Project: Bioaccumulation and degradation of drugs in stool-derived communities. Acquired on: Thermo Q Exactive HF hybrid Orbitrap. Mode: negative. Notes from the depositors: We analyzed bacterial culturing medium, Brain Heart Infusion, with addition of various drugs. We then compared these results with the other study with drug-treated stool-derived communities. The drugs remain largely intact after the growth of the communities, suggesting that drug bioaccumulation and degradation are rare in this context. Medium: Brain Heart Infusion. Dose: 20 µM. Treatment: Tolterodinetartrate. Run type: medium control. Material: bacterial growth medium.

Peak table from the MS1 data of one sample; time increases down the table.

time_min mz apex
2.23 140.975 5.1e5
2.23 142.972 5.0e5
2.23 332.126 4.3e5
2.23 327.135 4.3e5
2.23 429.182 4.2e5
2.23 89.969 2.5e5
2.23 193.979 2.3e5
2.23 370.099 2.1e5
2.23 231.044 1.9e5
2.24 329.127 1.2e6
2.24 368.102 5.7e5
2.24 279.099 3.6e5
2.24 195.976 3.4e5
2.24 144.969 1.6e5
2.24 374.141 1.5e5
2.24 102.019 1.3e5
2.25 117.018 1.3e6
2.25 200.067 8.1e5
2.25 227.069 7.1e5
2.25 221.024 5.9e5
2.25 238.041 5.4e5
2.25 215.082 3.1e5
2.25 425.193 3.0e5
2.25 236.929 2.6e5
2.25 265.083 2.0e5
2.25 78.958 1.8e5
2.25 146.045 1.5e5
2.25 88.003 1.4e5
2.26 299.102 7.4e5
2.26 362.186 6.0e5
2.26 164.875 5.6e5
2.26 488.262 5.6e5
2.26 370.154 5.4e5
2.26 334.177 5.3e5
2.26 170.056 5.1e5
2.26 152.002 4.9e5
2.26 373.175 4.9e5
2.26 158.082 4.4e5
2.26 423.181 4.3e5
2.26 330.167 3.5e5
